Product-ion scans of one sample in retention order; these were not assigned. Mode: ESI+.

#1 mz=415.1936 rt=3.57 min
strong (>30%): 415.1928
medium (5-30%): 413.2104
weak (<5%): 413.0932 393.1701 377.2370 368.2487 290.0841 285.2728 279.1948 233.0803 205.1302 175.0771 167.0722 165.0930 139.0582 133.0866 132.8560 93.0337

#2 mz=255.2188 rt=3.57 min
strong (>30%): 255.2190
medium (5-30%): 239.1510 235.1225 234.0964 229.0025 226.1028 216.1036 214.2171 185.1025 169.0869 154.1593 143.9911 137.1286 123.1175 114.0874 106.0531 95.0853 81.0669

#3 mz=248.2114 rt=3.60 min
strong (>30%): 248.2092
medium (5-30%): 237.0988 212.1448 209.0896 196.1039 183.0569 167.1041 165.0521 148.0482 139.0611 133.0692 127.0371 124.0193 123.1190 115.0812 95.0849 84.0871 83.0875

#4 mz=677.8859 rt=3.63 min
strong (>30%): 177.1096 151.0401 133.0852
medium (5-30%): 677.8863 674.7762 667.4224 538.5663 536.2944 418.2648 415.1726 314.0952 309.0396 287.8067 283.1664 247.0482 169.0484 117.0988 89.0591

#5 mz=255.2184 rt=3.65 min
strong (>30%): 255.2160 149.1385
medium (5-30%): 237.2272 237.1385 237.0947 215.1548 201.1269 180.0314 177.1192 172.0560 169.0963 167.1425 152.1591 125.0952 122.1073 101.0529 95.0500 85.0999

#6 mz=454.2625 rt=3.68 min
strong (>30%): 454.2639 437.2251 239.0876 237.1125 217.0995 173.0800 155.0649
medium (5-30%): 452.2627 452.2313 446.7357 383.7076 272.1935 261.1377 224.1308 218.1012 163.0098 161.1220 156.0752

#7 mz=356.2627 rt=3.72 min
strong (>30%): 340.2444 339.2397 249.1930 248.1241 242.9440 241.1657 203.0373 189.1242 181.1294 167.0707 152.0390 131.1045 127.8989 109.0983 104.0807 103.0744 89.0588 85.0669

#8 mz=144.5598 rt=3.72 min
strong (>30%): 142.9933 126.0041 124.0237 122.0182 119.9946 104.0090 99.0883 97.0077 84.9585

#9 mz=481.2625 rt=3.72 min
strong (>30%): 481.2623 261.1383 239.0919 217.1079 199.0995 173.0797 155.0664
medium (5-30%): 479.2538 479.1920 478.2655 454.5309 441.1786 401.2004 220.9523 159.1100 145.0354 137.0914 117.0944

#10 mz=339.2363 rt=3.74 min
strong (>30%): 339.2323 337.2040 337.0947 319.1863 317.1119 312.1720 283.1719 249.0208 222.9398 217.0898 185.0433 178.1032 175.1303 147.1009 147.0752 139.1170 133.0837 125.0932

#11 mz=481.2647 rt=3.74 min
strong (>30%): 481.2663 479.2888 479.2632 441.1645 437.2312 394.2158 393.2060 349.1802 305.1528 262.1365 261.1321 218.1070 173.0785 155.0693 111.0401 89.0616
medium (5-30%): 421.2751 338.1480

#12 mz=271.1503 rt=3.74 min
strong (>30%): 271.1505 259.0872 256.1671 253.1503 242.1425 241.1012 240.0529 231.0590 215.9841 203.0262 188.0734 179.0037 165.0590 161.0696 147.0873 135.1203 109.0673 84.0817

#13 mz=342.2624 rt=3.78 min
strong (>30%): 342.2628
medium (5-30%): 307.1883 297.1523 288.0768 288.0464 281.1149 277.1428 258.0956 243.1488 217.1015 209.1559 167.0683 158.0438 145.1049 139.0677 123.1173 111.0756 99.0409

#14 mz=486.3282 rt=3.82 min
strong (>30%): 486.3278 103.0724
medium (5-30%): 448.1502 425.2190 391.1865 386.1740 352.0659 299.1859 234.1362 217.1505 209.0582 195.0894 188.1334 173.1143 147.0984 140.1364 133.0832 129.0901

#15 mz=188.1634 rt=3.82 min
strong (>30%): 188.1657
medium (5-30%): 172.1319 171.1394 170.1470 169.0811 167.0504 164.1069 159.0075 155.0741 148.0314 145.1002 144.1082 141.1265 127.8654 127.1109 125.0954 109.1026 88.0781

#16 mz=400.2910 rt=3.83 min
strong (>30%): 400.2925 191.1237 175.1290 131.1094 103.0747
medium (5-30%): 383.2662 357.8485 310.0402 268.0850 263.0469 255.9636 197.1467 187.1014 177.1158 164.1444 158.0688 146.0572 140.0941

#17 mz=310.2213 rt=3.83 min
strong (>30%): 310.2257 163.1095 147.1003 104.0797 103.0745
medium (5-30%): 298.0990 290.2030 248.1495 236.1634 235.1542 227.1595 199.1446 173.0852 166.0780 138.0709 107.0855 103.0936 85.0249

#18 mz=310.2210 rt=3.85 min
strong (>30%): 310.2199 308.2247 211.0836 147.1008 103.0775
medium (5-30%): 290.0675 261.8682 233.1517 209.0524 202.1105 181.0788 177.1295 163.1145 153.1270 137.0519 127.1268 127.0843 123.0735

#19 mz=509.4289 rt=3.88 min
strong (>30%): 509.4282
medium (5-30%): 507.8855 507.2437 430.0347 365.2032 338.1000 311.1643 307.1448 269.1363 227.0962 217.1582 211.0718 177.1079 165.0955 154.1557 131.0793 129.0959 103.0759

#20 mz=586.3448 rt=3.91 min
strong (>30%): 586.3414 217.1090 173.0808
medium (5-30%): 584.3404 569.3008 567.0319 562.0490 511.7633 412.3094 355.2840 305.2037 305.1607 276.9207 261.1344 229.0642 155.1086 155.0684 144.0745

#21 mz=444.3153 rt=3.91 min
strong (>30%): 444.3155
medium (5-30%): 427.2877 356.2063 293.1357 285.1450 268.0805 249.1577 242.2111 227.1364 223.1085 211.0197 178.2302 151.0643 147.1054 133.0808 103.0741 93.9080 89.0595

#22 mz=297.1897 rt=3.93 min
strong (>30%): 297.1866 177.1129 133.0813 103.0746 89.0619
medium (5-30%): 280.1786 271.1389 266.0881 256.8161 242.1946 241.2061 239.0755 219.1033 202.1147 163.0380 161.0844 147.0992 123.1144

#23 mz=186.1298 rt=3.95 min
strong (>30%): 186.1303 181.1221 164.1120 163.1129 145.1044
medium (5-30%): 182.1502 170.0464 162.0016 161.0996 151.0699 143.9958 139.1050 128.0956 127.0932 117.0708 101.0649 99.0677 95.0822

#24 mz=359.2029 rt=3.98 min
strong (>30%): 359.2047 326.0558 322.2692 312.1191 279.1319 243.1364 227.1653 209.0955 208.0762 167.1068 167.0630 153.0856 151.0969 150.0700 147.0751 117.0709 100.0782 99.0427

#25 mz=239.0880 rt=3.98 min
strong (>30%): 239.0902
medium (5-30%): 231.1436 221.1003 220.0876 216.0962 211.0960 204.0714 198.0325 195.0477 186.0587 177.0595 149.0951 140.1453 139.1067 125.1355 122.1053 109.9180 95.0850

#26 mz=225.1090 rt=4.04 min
strong (>30%): 225.1111 209.1110 207.1253 202.0978 191.1582 146.0788 129.0888
medium (5-30%): 209.1674 197.0238 195.0282 194.8339 191.1143 185.1595 181.0788 180.1437 130.0777 127.1134 124.9887

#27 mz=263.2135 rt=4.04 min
strong (>30%): 263.2122 261.1030 251.0985 242.0682 232.0692 226.1179 184.1330 170.1486 161.0089 144.0866 143.9960 133.1036 128.1194 123.1171 88.0753 86.0950 81.0705
medium (5-30%): 100.0842

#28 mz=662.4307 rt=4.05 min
strong (>30%): 662.4232 103.0747
medium (5-30%): 660.0326 637.8380 529.2698 513.2491 494.1504 433.2275 420.1780 377.1588 245.0620 225.0788 181.0119 133.0826 123.1222 121.0685 88.0482 87.0429

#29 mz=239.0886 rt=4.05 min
strong (>30%): 239.0879
medium (5-30%): 225.0220 217.0784 211.1326 209.0873 199.0350 170.0775 163.0813
weak (<5%): 236.9581 223.7535 216.0832 196.9762 181.0840 166.0317 161.0871 140.1433 97.0647 82.0237

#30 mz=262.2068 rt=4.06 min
strong (>30%): 262.2048 168.1372 123.1173 88.0756
medium (5-30%): 227.1292 209.1586 203.0854 191.0894 169.1352 167.1118 159.0649 154.1667 99.0408 97.9872 95.0869 88.0892 85.0670 81.0669

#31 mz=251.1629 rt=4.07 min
strong (>30%): 243.0526 237.1264 237.0866 233.1059 232.1448 231.0920 230.0717 227.0903 195.1669 193.0869 189.1652 179.1152 172.9883 141.1476 135.8606 133.0783 123.0802 101.0550

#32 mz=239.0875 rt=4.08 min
strong (>30%): 239.0849
medium (5-30%): 230.1076 226.9822 223.1025 221.1186 218.1010 216.0654 209.0635 207.0277 199.0631 179.0618 163.0764 154.9747 133.0552 123.1374 123.1132 105.0400 93.0690

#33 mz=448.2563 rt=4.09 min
strong (>30%): 448.2574
medium (5-30%): 389.2100 339.0726 330.1457 327.2013 293.2139 257.1361 243.1421 239.9876 221.1308 202.0977 199.1233 185.0759 177.1152 155.0984 151.0918 102.0710 89.0604

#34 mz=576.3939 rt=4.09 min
strong (>30%): 576.3966 524.1045 392.2478 339.0690 252.1386 207.2537 186.1098 103.0771
medium (5-30%): 503.2874 457.2298 443.1971 381.1152 339.2300 332.1425 305.0786 245.1362 177.1057 133.0873

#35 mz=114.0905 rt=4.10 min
strong (>30%): 114.0914
medium (5-30%): 111.0460

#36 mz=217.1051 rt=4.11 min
strong (>30%): 217.1058 195.0470 173.0817
medium (5-30%): 211.0309 206.9245 193.0698 186.0960 185.0886 176.0683 155.0725 148.8859 133.1055 132.0001 128.9800 111.0376 107.0830 86.9712 85.1016

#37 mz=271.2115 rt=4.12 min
strong (>30%): 255.1586 247.0600 219.0971 211.1263 209.8860 191.0972 178.1291 171.0403 170.1834 170.1523 165.0696 154.0997 152.9765 137.0887 123.1185 115.1406 114.0914 88.0771

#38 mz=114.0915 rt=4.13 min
strong (>30%): 114.0908
medium (5-30%): 95.0887

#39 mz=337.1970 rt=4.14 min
strong (>30%): 337.1965
medium (5-30%): 335.1755 321.2346 319.1756 307.1863 302.7048 293.0607 285.8200 273.1655 249.1865 222.0704 202.1034 201.0394 168.0674 130.0603 125.0907 101.0628 93.0700

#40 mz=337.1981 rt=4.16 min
strong (>30%): 337.1980
medium (5-30%): 335.1725 321.1651 319.2176 317.1685 305.0825 286.1701 222.0796 205.0791 179.0354 176.1479 149.0829 143.0933 138.0638 137.1054 103.0834 91.0541 81.0705

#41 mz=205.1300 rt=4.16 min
strong (>30%): 205.1312 194.0771 186.0938
medium (5-30%): 197.0209 196.1249 195.1087 181.0386 179.0674 174.0724 173.1034 159.0098 151.0773 149.0964 146.9618 137.0938 87.0411

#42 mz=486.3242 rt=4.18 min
strong (>30%): 486.3256 473.8506 369.1385 350.3149 326.1501 325.1422 282.1506 261.1130 178.0576 177.0533 153.0532 124.0836 89.0583
medium (5-30%): 484.2738 483.9080 398.1487 210.1115 157.0707

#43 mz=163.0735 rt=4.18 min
strong (>30%): 163.0731 105.0337
medium (5-30%): 160.0846 143.9960 142.9412 137.0590 136.1065 131.1455 117.9782 116.9698 108.0979

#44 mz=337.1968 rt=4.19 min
strong (>30%): 337.1956 335.2480 321.0891 319.1668 286.1837 286.1434 83.0821
medium (5-30%): 314.1313 311.0648 302.2456 296.1355 249.0678 248.1901 235.0801 234.1788 193.1312 190.1181 123.0825

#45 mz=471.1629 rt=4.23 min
strong (>30%): 471.1620
medium (5-30%): 469.2232 468.2549 371.2129 324.2136 261.1385 256.2180 244.0766 236.0931 236.0720 219.1126 202.1082 192.1243 184.0953 166.1292 165.1034 147.1004 103.0763

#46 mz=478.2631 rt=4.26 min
strong (>30%): 478.2664
medium (5-30%): 446.9265 446.2334 410.1979 284.1797 263.1308 261.1122 252.0951 245.0404 243.1428 232.1209 231.1127 223.0882 202.0983 188.0980 155.0988 149.1316 133.0884

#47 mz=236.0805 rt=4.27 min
strong (>30%): 236.0805
medium (5-30%): 229.0730 220.1601 215.0909 214.0807 196.1235 180.0183 179.0621 163.0277 159.0678 155.0723 145.0178 141.0232 133.0532 125.0931 124.0437 110.0410 91.0522

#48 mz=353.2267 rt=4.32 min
strong (>30%): 353.2256 289.1129 251.0816
medium (5-30%): 335.1970 333.1983 245.1149 225.0640 195.0671 188.0679 171.1266 168.0925 157.1030 155.0801 155.0641 151.8505 140.1423 139.1075 123.1159

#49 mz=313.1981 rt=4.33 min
strong (>30%): 295.2249 287.1092 286.1501 277.2185 271.1556 268.0842 266.1738 249.2246 194.1603 181.1243 171.1110 149.0605 137.0939 125.0954 111.0819 109.1049 109.0620 75.0597

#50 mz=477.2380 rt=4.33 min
strong (>30%): 477.2368 217.1075 173.0793 155.0700
medium (5-30%): 475.2727 459.2180 434.2088 398.1288 389.1830 379.2090 213.1160 177.0918 167.1017 161.0620 137.0566 125.0954 107.0854 105.0688

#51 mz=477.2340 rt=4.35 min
strong (>30%): 477.2274 475.3246 475.2723 459.2644 443.2552 442.2524 439.3142 373.1747 341.2031 309.1758 300.7404 289.1694 175.0836 155.0691 134.0984 125.0642 91.0598 86.0304

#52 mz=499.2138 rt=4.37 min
strong (>30%): 467.2740 460.4196 454.2131 417.0215 390.1761 283.1849 279.1284 273.1855 266.1885 245.0836 233.1180 209.0522 185.0917 184.1329 182.0778 133.0898 123.1179 109.1108

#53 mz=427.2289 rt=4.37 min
strong (>30%): 427.2284 425.2497 425.2090 331.1184 184.0747 123.1161
medium (5-30%): 367.1966 319.1711 284.1893 273.1165 261.0547 238.1345 209.0847 207.0951 199.0602 195.0336 133.0857 127.1062

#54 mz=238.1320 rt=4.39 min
strong (>30%): 238.1299 184.0845 175.0828
medium (5-30%): 231.0893 223.0444 220.1626 219.0909 219.0096 215.1174 176.0801 174.0569 167.0247 149.0100 144.0676 132.0097 121.0270 99.1141 98.9757

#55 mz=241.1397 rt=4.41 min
strong (>30%): 241.1377 209.2277 183.1767
medium (5-30%): 227.0695 225.1385 209.1472 193.0870 191.0264 185.1297 164.0781 161.0947 161.0544 160.0619 157.0457 125.0909 123.1200 110.0764 95.0831

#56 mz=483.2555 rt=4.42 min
strong (>30%): 481.2476 478.6790 411.9146 407.2478 375.1629 365.8611 304.0869 268.1558 267.2159 221.1416 177.1079 155.1019 145.0666 133.0841 124.0797 123.0434 103.0723 89.0598

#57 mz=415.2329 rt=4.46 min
strong (>30%): 415.2286
medium (5-30%): 397.2264 381.1821 341.2036 308.1773 296.1561 249.1683 245.1493 230.0690 227.1288 189.1113 184.1277 177.0595 133.0854 127.0753 125.0977 115.0706 97.0997

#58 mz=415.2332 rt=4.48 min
strong (>30%): 398.2643 396.7345 395.2155 323.1661 260.0862 257.1292 227.1265 211.1013 210.1139 203.1284 201.1134 194.1329 189.0618 182.0594 178.0742 169.1175 101.9163 91.0524

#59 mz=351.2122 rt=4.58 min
strong (>30%): 349.1997 343.7447 327.0718 315.1990 311.1184 304.2249 303.1095 299.9717 273.1819 269.1131 265.1169 252.1670 251.0192 245.1424 230.1558 175.1123 123.0381 95.0518

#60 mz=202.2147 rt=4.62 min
strong (>30%): 202.2166
medium (5-30%): 199.1666 184.2086 180.0074 173.0796 165.0979 164.1873 162.0067 159.9636 159.8052 155.1059 144.0005 137.9655 137.0936 105.0706

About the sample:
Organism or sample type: Homo sapiens
MS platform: maXis
Preparation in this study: Moist swabs (50% ethanol) extracted in ethanol-water 1:1; reverse phase C18 LC, positive electrospray on a maXis Impact HD QTOF; amitriptyline as internal standard.
Study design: Forensic study of skin chemistry from swabs of volunteers' hands (fingers and palm) and of their personal objects such as phones, keys and wallets. Samples come from many healthy volunteers, analysed by LC-MS/MS.
Extract: ethanol-water (1:1)
Material: skin swab, ring finger
Clinical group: healthy
Method: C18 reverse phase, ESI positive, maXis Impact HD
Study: Forensic study, swabs of hands and objects, 80 volunteers.
Tags: Forensic, Objects, Human habitat, Hands, Skin, Swab
